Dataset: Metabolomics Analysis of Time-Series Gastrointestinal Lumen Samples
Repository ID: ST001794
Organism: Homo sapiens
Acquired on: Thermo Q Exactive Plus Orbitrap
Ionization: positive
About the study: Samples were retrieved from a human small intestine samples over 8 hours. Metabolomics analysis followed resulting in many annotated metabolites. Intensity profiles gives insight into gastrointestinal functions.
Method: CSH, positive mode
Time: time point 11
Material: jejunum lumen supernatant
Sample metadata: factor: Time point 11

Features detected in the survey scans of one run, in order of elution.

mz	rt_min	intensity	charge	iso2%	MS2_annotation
386.292	0.66	7.3e6	1	-	C21H40NO5+
555.316	0.66	1.2e6	1	-
385.344	0.67	1.9e6	1	-	C22H45N2O3+
392.281	0.67	1.6e6	1	-
410.292	0.67	1.4e6	1	-	CAR 16:3;O, C23H39NO5 [M+H]+
368.281	0.68	4.8e6	1	-	CAR 14:2, C21H37NO4 [M+H]+
274.275	0.69	6.0e6	1	-
356.281	0.69	6.0e6	1	2	CAR 13:1, C20H37NO4 [M+H]+
382.297	0.70	3.4e6	1	-
484.365	0.70	1.6e6	1	-	C27H50NO6+
318.302	0.70	8.9e5	1	-
344.281	0.71	2.5e6	1	-
301.286	0.71	8.7e5	-	-
130.160	0.72	1.3e6	-	-	C8H20N+
341.281	0.73	5.5e7	1	2	CUDA (internal standard), C19H36N2O3 [M+H]+
428.386	0.73	3.5e6	1	-	C24H50N3O3+
442.402	0.73	2.6e6	1	-
363.263	0.73	1.1e6	1	-
478.295	0.75	2.5e7	1	-
306.280	0.75	6.1e6	1	-	C20H36NO+
555.316	0.75	1.8e6	1	-
523.352	0.75	1.7e6	-	-
500.277	0.75	1.6e6	1	-
342.374	0.75	9.1e5	-	-
358.297	0.76	2.8e7	1	-	CAR 13:0, C20H39NO4 [M+H]+
370.297	0.76	2.2e7	1	-	CAR 14:1, C21H39NO4 [M+H]+
694.404	0.76	2.1e7	1	10
518.326	0.76	1.5e7	1	-	LPC 18:3, C26H48NO7P [M+H]+
699.359	0.76	1.4e7	1	-
412.307	0.76	6.5e6	1	-	CAR 16:2;O, C23H41NO5 [M+H]+
353.270	0.76	4.8e6	-	-
394.297	0.76	3.3e6	1	-	C23H40NO4+
360.312	0.76	2.6e6	1	-
468.310	0.76	2.3e6	1	-	LPC 14:0, C22H46NO7P [M+H]+
416.317	0.76	2.1e6	-	-
542.326	0.76	1.8e6	-	-
337.236	0.76	1.6e6	-	-
332.281	0.76	1.6e6	-	-
214.253	0.76	1.2e6	-	-
414.324	0.76	1.1e6	-	-
438.323	0.76	1.0e6	-	-
330.265	0.76	1.0e6	1	-
191.180	0.76	9.4e5	-	-
230.249	0.76	9.1e5	-	-
370.297	0.86	3.2e6	1	3	CAR 14:1, C21H39NO4 [M+H]+
694.404	0.86	2.4e6	1	10
699.359	0.86	1.3e6	1	9
141.001	0.91	3.7e6	1	-
325.239	0.92	1.4e6	1	4	C19H33O4+
518.326	0.93	6.0e6	1	5	LPC 18:3, C26H48NO7P [M+H]+
468.310	0.93	1.1e6	1	8	LPC 14:0, C22H46NO7P [M+H]+
130.160	0.96	1.5e6	-	-	C8H20N+
308.257	1.03	8.9e5	1	-
480.311	1.03	9.5e5	1	-
568.342	1.04	3.3e6	1	10
304.301	1.04	2.6e6	1	-	C21H38N+
130.160	1.04	1.6e6	-	-	C8H20N+
286.275	1.06	4.3e7	1	2
701.374	1.06	4.2e7	1	-
697.423	1.06	3.6e7	1	-
268.265	1.06	2.2e7	1	2	C17H34NO+
494.326	1.06	1.0e7	1	6
679.393	1.06	3.1e6	-	-
1379.761	1.06	3.0e6	1	29
372.312	1.06	2.0e6	1	-
964.662	1.06	1.9e6	1	18
422.376	1.06	1.4e6	-	-
517.339	1.06	1.2e6	1	-
338.278	1.06	1.1e6	-	-
174.102	1.06	1.0e6	-	-
422.328	1.06	1.0e6	-	-
724.451	1.06	4.9e6	1	10
141.001	1.06	3.7e6	1	-
661.382	1.06	1.6e6	1	11
437.350	1.07	2.4e6	1	-	C24H45N4O3+
696.419	1.08	1.0e8	-	-
355.286	1.08	1.5e7	1	3
544.342	1.08	8.7e6	1	5	LPC 20:4, C28H50NO7P [M+H]+
263.238	1.08	5.8e6	1	-
337.275	1.08	4.9e6	-	-
703.380	1.08	4.1e6	1	4
532.350	1.08	3.2e6	1	6
699.428	1.08	2.0e6	1	-
499.329	1.08	1.9e6	-	-
245.227	1.08	1.9e6	1	-
680.396	1.08	1.2e6	-	-
353.270	1.08	1.2e6	1	-
520.342	1.09	4.7e7	1	5	C26H50NO7P [M+H]+
560.382	1.09	1.2e6	1	-
537.306	1.10	2.5e6	1	7
358.203	1.14	1.2e6	1	-
141.001	1.15	3.8e6	1	-
485.289	1.15	1.9e6	1	-	C22H46O9P+
482.326	1.16	2.8e6	1	5
467.279	1.16	9.8e5	1	-
1220.709	1.18	3.2e6	1	24
520.342	1.18	3.0e8	1	5	LPC 18:2, C26H50NO7P [M+H]+
130.083	1.18	3.2e6	-	-
130.086	1.18	2.1e6	-	-
1039.677	1.18	1.8e6	1	20
130.160	1.18	1.6e6	-	-	C8H20N+
130.334	1.18	8.8e5	-	-
542.324	1.19	2.0e7	1	5	C26H50NNaO7P+
398.328	1.19	4.2e6	1	4	CAR 16:1, C23H43NO4 [M+H]+
1061.660	1.19	2.2e6	1	19	C52H100N2NaO14P2+
318.302	1.19	1.5e6	1	-
478.295	1.22	7.8e6	1	5
546.358	1.28	3.8e6	1	7	C28H53NO7P+
466.295	1.30	7.0e6	1	4	LPE 17:1, C22H44NO7P [M+H]+
496.342	1.31	2.2e7	1	4	LPC 16:0, C24H50NO7P [M+H]+
518.324	1.31	2.2e6	1	-
298.348	1.31	1.9e6	1	2	C20H44N+
141.001	1.32	3.7e6	-	-
424.344	1.34	6.3e6	1	4	C25H46NO4+
400.307	1.35	1.3e6	1	-
356.281	1.35	1.3e6	1	-	C20H38NO4+
555.295	1.39	1.3e6	1	10
539.321	1.40	3.0e7	1	7
562.398	1.40	1.6e7	1	6
1055.654	1.40	4.6e6	1	22
141.001	1.40	3.7e6	1	-
263.238	1.40	3.1e6	1	-
561.377	1.40	1.6e6	-	-
534.366	1.41	3.7e7	1	6
355.286	1.41	8.1e6	1	2	C21H39O4+
337.275	1.41	2.6e6	1	-
130.160	1.41	1.8e6	-	-	C8H20N+
517.339	1.41	1.6e6	-	-
499.328	1.41	1.5e6	1	6
672.419	1.41	1.5e6	1	10
245.227	1.41	1.2e6	1	-
677.374	1.41	1.0e6	1	-
703.390	1.42	3.5e6	1	10
1034.657	1.42	4.5e6	1	20
439.366	1.42	4.1e6	1	4
518.324	1.43	2.4e7	1	-
698.435	1.43	1.2e7	1	10
357.301	1.43	2.2e6	1	-
339.291	1.43	1.1e6	1	-
496.342	1.44	5.9e8	1	5
522.357	1.44	2.7e7	1	6	C26H53NO7P+
991.677	1.44	8.0e6	1	18	C48H101N2O14P2+
124.083	1.44	6.3e6	-	-
124.086	1.44	4.5e6	-	-
1198.726	1.44	2.2e6	1	29
124.334	1.44	1.6e6	-	-
124.337	1.44	1.1e6	-	-
496.131	1.44	1.0e6	-	-
1013.659	1.45	4.5e6	1	19	C48H100N2NaO14P2+
765.991	1.45	9.4e5	2	-
534.298	1.46	9.6e5	1	-
454.295	1.47	7.8e6	1	4	LPE 16:0, C21H44NO7P [M+H]+
544.340	1.47	9.6e5	1	-	C26H52NO7P [M+Na]+
539.321	1.52	8.3e6	1	8
534.366	1.52	6.3e6	1	6
355.286	1.52	1.1e6	1	-
562.398	1.52	8.8e5	1	9
375.323	1.56	2.4e6	1	4	C20H43N2O4+
332.332	1.57	5.1e6	1	4	C23H42N [M]+
698.435	1.57	1.8e6	1	11
703.390	1.57	1.3e6	1	11
522.358	1.59	6.9e7	1	5	LPC 18:1, C26H52NO7P [M+H]+
544.340	1.59	7.0e6	1	5	LPC 18:1, C26H52NO7P [M+Na]+
590.429	1.61	1.9e6	1	7
400.344	1.62	4.6e6	1	5
546.402	1.62	6.1e6	1	6	C29H56NO8+
130.160	1.62	1.9e6	-	-	C8H20N+
326.270	1.63	1.1e7	1	-	C19H36NO3+
370.297	1.64	1.0e8	1	3	C21H40NO4+
414.323	1.64	9.8e7	1	4	C23H44NO5+
458.349	1.64	5.3e7	1	4
398.328	1.64	3.4e7	1	-
502.376	1.64	2.0e7	1	5
442.354	1.64	1.9e7	1	4	C25H48NO5+
397.296	1.64	1.0e7	1	4	C23H41O5+
354.302	1.64	7.8e6	1	3	C21H40NO3+
486.381	1.64	7.4e6	1	6	C27H52NO6+
331.226	1.64	6.9e6	1	2
375.252	1.64	4.8e6	1	2
227.129	1.64	4.2e6	1	-	C12H19O4+
419.278	1.64	3.0e6	1	-
510.357	1.64	2.9e6	1	-
440.375	1.64	2.6e6	1	-
484.402	1.64	2.5e6	1	-
353.270	1.64	2.3e6	1	-
480.310	1.64	2.2e6	1	-
441.322	1.64	1.4e6	1	-
271.155	1.64	1.3e6	-	-
121.065	1.64	1.2e6	1	-
426.359	1.64	1.0e6	1	-
463.305	1.64	1.5e6	1	-
530.407	1.64	1.4e6	1	-
498.417	1.64	1.4e6	1	-
454.391	1.64	1.0e6	1	-
470.386	1.64	9.5e5	1	-
130.160	1.68	2.0e6	-	-	C8H20N+
375.323	1.69	1.5e6	1	-
502.341	1.72	1.2e6	1	8
426.359	1.78	2.8e7	1	4	CAR 18:1, C25H47NO4 [M+H]+
510.358	1.80	4.1e7	1	5
